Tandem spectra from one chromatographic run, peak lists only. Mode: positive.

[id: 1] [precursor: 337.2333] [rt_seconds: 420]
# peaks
337.2317; 1000
127.0356; 162
107.0886; 76
190.9716; 76
233.1009; 76
184.1034; 73
190.1538; 72
104.0738; 71
278.1084; 71
285.1071; 68
232.1973; 67
136.1151; 65
95.0878; 64
247.0682; 63
129.0655; 62
182.0913; 62
265.0090; 60
228.0749; 59

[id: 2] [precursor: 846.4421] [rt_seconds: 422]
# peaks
437.1914; 1000
119.0860; 955
415.2097; 542
135.0811; 320
281.1374; 227
416.2121; 118
120.0900; 103
147.0648; 98
438.1977; 46
129.0543; 45

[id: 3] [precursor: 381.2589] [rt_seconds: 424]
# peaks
381.2596; 1000
171.0620; 312
173.0789; 74
342.1582; 73
348.0781; 69
195.0867; 68
309.1855; 66
379.3480; 65
222.1811; 64
194.0330; 63
203.1171; 63
113.9869; 61
159.0045; 61
135.0919; 59
175.0967; 58
300.9115; 58
233.9880; 57
234.0953; 57

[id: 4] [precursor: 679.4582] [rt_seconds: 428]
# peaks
679.4573; 1000
437.1967; 290
438.2006; 85
258.8192; 65
107.0166; 64
502.3313; 63
331.2447; 60
155.0860; 55
666.0854; 55
161.0919; 54
357.0589; 52
115.0761; 51
314.8954; 51
187.1558; 48
225.1868; 48
233.0827; 48
677.2705; 48
313.2431; 47

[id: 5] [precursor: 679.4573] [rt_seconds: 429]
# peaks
679.4586; 1000
437.1847; 173
438.1976; 85
176.0672; 81
158.9068; 78
241.1269; 71
159.0773; 70
473.0527; 70
123.1193; 67
438.2627; 66
362.1367; 65
328.2234; 64
283.9537; 61
318.0499; 60
209.1017; 59
403.2309; 57
488.1837; 57
622.7479; 57

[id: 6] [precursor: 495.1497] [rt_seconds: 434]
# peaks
437.1906; 1000
438.1947; 329
269.0714; 166
82.9651; 155
329.0955; 150
184.0695; 142
338.1254; 133
172.0431; 129
481.2292; 128
377.0825; 126
437.2852; 126
178.9770; 124
436.2341; 124
311.1278; 122
195.0007; 118
98.9884; 116
283.1135; 116
337.1020; 115

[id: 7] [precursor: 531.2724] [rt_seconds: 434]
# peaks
119.0859; 1000
91.0525; 157
117.0744; 155
118.0932; 129
157.0753; 127
209.0040; 125
135.0809; 123
343.1169; 123
133.0665; 116
178.1588; 116
83.0538; 115
229.1510; 115
437.1979; 113
303.1160; 111
341.1626; 111
405.6576; 109
175.0416; 108
47.0439; 106

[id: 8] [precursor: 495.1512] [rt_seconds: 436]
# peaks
437.1903; 1000
184.0729; 831
438.1981; 473
104.1074; 207
86.0994; 200
87.0464; 141
439.1975; 125
82.9524; 123
185.0734; 119
303.1204; 119
97.0655; 113
80.9477; 112
250.1745; 110
187.0416; 109
98.9785; 107
412.6785; 106
235.0840; 104
480.3618; 94

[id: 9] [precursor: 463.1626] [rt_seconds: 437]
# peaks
351.0369; 1000
407.1019; 771
239.0477; 207
408.1055; 186
352.0418; 172
165.0313; 164
275.0065; 133
169.0773; 131
83.0492; 126
195.0394; 124
409.1042; 113
177.0303; 98
112.9996; 97
371.1694; 87
178.1349; 80
219.0896; 80
251.0998; 79
283.0399; 77

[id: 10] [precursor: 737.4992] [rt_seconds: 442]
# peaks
737.5002; 1000
437.1913; 83
177.1154; 54
321.0063; 50
114.0675; 48
140.9276; 47
325.1010; 42
343.0818; 41
266.9185; 39
400.0118; 39
487.1650; 39
583.3569; 39
683.3889; 39
523.0309; 38
535.1850; 37
673.4784; 37
95.9621; 36
512.1721; 36

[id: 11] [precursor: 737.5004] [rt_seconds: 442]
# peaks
737.5016; 1000
722.4821; 63
437.1914; 55
546.1816; 53
113.0253; 49
664.2189; 47
266.1622; 45
438.2007; 45
585.0048; 45
311.1881; 44
118.0334; 44
221.1481; 42
380.9027; 42
337.1134; 41
366.9264; 40
431.1954; 40
637.1868; 40
273.1052; 40

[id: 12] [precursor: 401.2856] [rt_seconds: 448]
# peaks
401.2835; 1000
296.2932; 397
171.0224; 101
297.3175; 90
381.3491; 90
151.9897; 87
205.0539; 87
128.1277; 82
152.8585; 82
216.0605; 79
131.9907; 74
132.8875; 74
306.9907; 74
115.9639; 73
183.0879; 70
222.1278; 70
307.7194; 70
316.3079; 70

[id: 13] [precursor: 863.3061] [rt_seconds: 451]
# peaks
622.0300; 1000
242.2838; 412
623.0366; 253
243.2875; 217
566.5074; 108
244.2873; 79
311.0024; 62
219.0896; 61
359.1844; 59
258.8992; 58
107.8800; 58
213.1107; 58
239.1953; 56
735.4659; 56
436.2506; 55
510.1317; 54
622.1610; 54
121.8564; 52

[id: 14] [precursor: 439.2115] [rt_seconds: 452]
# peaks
439.2081; 1000
199.0854; 941
289.1172; 713
331.1641; 643
288.1102; 448
419.1802; 286
382.1564; 277
437.1859; 256
274.1093; 244
369.1612; 244
200.0911; 239
372.1810; 235
316.1401; 230
398.1809; 202
295.2454; 197
423.1753; 197
254.1266; 185
375.0745; 183

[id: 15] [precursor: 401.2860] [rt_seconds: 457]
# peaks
401.2877; 1000
283.2618; 570
284.2637; 330
85.0274; 102
240.9210; 96
195.0562; 91
225.1273; 86
174.1274; 80
214.8437; 78
365.1503; 77
171.0042; 75
316.9835; 75
105.1432; 72
192.8552; 72
296.2950; 72
137.8624; 70
360.1758; 70
123.0442; 69

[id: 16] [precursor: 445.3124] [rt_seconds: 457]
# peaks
445.3139; 1000
279.1050; 116
164.1618; 113
107.0886; 110
130.0633; 100
281.1533; 100
337.1171; 99
351.2266; 99
171.0926; 97
326.2094; 97
144.0813; 96
68.8792; 94
225.0408; 94
324.3522; 94
151.1209; 91
162.0571; 91
205.0994; 90
197.0156; 87

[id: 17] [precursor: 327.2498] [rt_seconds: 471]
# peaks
327.2488; 1000
186.2225; 894
135.0065; 234
201.1248; 206
223.1929; 206
247.2028; 197
283.3076; 194
121.0689; 189
245.1287; 183
211.1651; 177
125.0725; 171
323.0257; 171
161.0870; 169
169.0706; 169
211.9892; 169
174.1329; 166
269.1840; 166
148.0939; 163

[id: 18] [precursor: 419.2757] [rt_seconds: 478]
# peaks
419.2758; 1000
288.1132; 251
183.0932; 182
381.1702; 172
331.1670; 137
187.0869; 108
353.1727; 90
395.2219; 87
366.1584; 77
336.1452; 75
274.1111; 69
380.1646; 66
212.0963; 60
293.1331; 56
379.1577; 54
273.1013; 49
254.1270; 49
239.1160; 46

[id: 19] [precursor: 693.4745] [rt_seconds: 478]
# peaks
693.4750; 1000
311.2550; 28
133.0916; 25
383.0788; 24
123.1259; 24
147.0747; 21
119.0876; 20
585.0148; 20
167.1067; 19
179.1100; 19
135.0856; 19
262.1046; 19
351.8157; 19
311.1182; 18
313.0427; 18
358.8230; 18
470.8029; 18
691.5621; 18

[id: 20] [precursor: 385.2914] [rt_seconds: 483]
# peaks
385.2896; 1000
147.1133; 116
338.3082; 116
176.0635; 110
131.0560; 107
151.1430; 105
127.9815; 102
175.1258; 102
383.1915; 102
150.1256; 96
343.1573; 96
130.0725; 91
162.1028; 91
175.0179; 91
183.1498; 91
250.2437; 88
105.0735; 87
329.1856; 87

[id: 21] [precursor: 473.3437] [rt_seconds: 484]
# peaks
473.3436; 1000
221.1365; 21
87.0632; 20
334.9455; 19
339.9484; 18
425.2925; 18
80.9506; 17
140.9631; 16
186.1212; 16
227.1183; 16
242.8866; 16
413.1391; 16
240.9140; 16
432.1909; 16
449.1120; 15
311.1884; 15
72.0361; 15
184.0927; 15

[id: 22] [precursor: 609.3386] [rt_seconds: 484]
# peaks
609.3392; 1000
607.3222; 99
219.1839; 49
385.1690; 49
606.4226; 49
194.1634; 47
554.2444; 44
140.0723; 44
220.1355; 43
297.1753; 42
473.9872; 41
133.9852; 39
408.2524; 39
539.9004; 39
232.1308; 37
156.9857; 36
336.0087; 36
427.1558; 36

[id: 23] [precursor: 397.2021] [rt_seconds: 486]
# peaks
355.1541; 1000
356.1546; 295
397.2026; 224
311.2950; 220
310.1325; 149
234.1012; 88
328.1515; 64
143.0668; 54
150.1062; 51
115.9608; 51
195.0864; 50
355.8019; 50
139.0719; 47
103.0543; 45
133.0710; 44
165.1262; 44
169.0891; 44
238.1023; 44

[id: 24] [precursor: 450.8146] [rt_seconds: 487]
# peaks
133.0871; 1000
437.2308; 703
177.1104; 550
124.0851; 434
283.1839; 354
144.0731; 325
242.1622; 293
160.9705; 289
184.0307; 289
89.0635; 281
155.0663; 277
155.1133; 269
333.1941; 265
175.0348; 261
179.0119; 261
193.1923; 261
175.0906; 249
188.1062; 249

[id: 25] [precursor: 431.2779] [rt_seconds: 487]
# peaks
431.2725; 1000
89.0592; 773
177.1096; 451
96.0830; 395
133.0891; 335
382.3943; 335
429.2812; 331
429.3148; 331
103.0946; 322
332.3167; 322
381.8930; 318
144.0409; 300
158.9621; 296
155.0118; 283
196.0014; 283
142.0603; 279
240.1186; 270
331.1761; 270

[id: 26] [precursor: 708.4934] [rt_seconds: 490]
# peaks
708.4937; 1000
133.0870; 47
173.0802; 25
134.0865; 23
496.2696; 22
706.4341; 21
500.4575; 21
184.0603; 19
667.0917; 19
184.2222; 18
209.1183; 18
164.9270; 18
494.9626; 18
179.1340; 17
658.9733; 17
90.0656; 17
385.1788; 17
398.3835; 17

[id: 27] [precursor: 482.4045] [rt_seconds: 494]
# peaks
225.0432; 1000
133.0866; 744
299.0609; 739
223.0636; 549
89.0600; 379
177.1139; 327
226.0432; 235
300.0594; 224
167.0566; 213
285.0098; 205
224.0661; 193
227.0443; 182
207.0315; 178
301.0570; 160
282.0524; 159
149.0447; 150
283.1738; 144
317.0688; 136

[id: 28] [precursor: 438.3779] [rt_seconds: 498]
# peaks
355.1475; 1000
89.0611; 697
284.0899; 492
133.0839; 421
178.1643; 421
155.0960; 400
174.1014; 373
393.2108; 373
341.1115; 351
355.2035; 351
299.2552; 346
173.0067; 340
298.1357; 335
139.0719; 330
158.9972; 324
267.0812; 324
87.0484; 319
160.8172; 319

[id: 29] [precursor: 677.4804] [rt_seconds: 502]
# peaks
677.4803; 1000
551.3258; 36
495.2657; 32
133.0861; 24
456.1803; 18
674.3539; 18
168.1027; 17
675.3443; 16
344.2247; 14
511.0171; 14
119.0877; 13
162.0498; 13
192.1301; 13
117.0508; 13
191.7693; 13
565.3541; 13
344.1435; 12
89.0611; 12

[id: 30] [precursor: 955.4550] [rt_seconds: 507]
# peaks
637.3049; 1000
581.2423; 632
638.3080; 333
582.2443; 171
525.1783; 123
639.3098; 88
393.0857; 60
583.2477; 45

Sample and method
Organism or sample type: Staphylococcus aureus
Mass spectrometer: maxis
Preparation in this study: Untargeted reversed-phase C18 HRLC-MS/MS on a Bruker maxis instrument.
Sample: medium: RPMI
Title: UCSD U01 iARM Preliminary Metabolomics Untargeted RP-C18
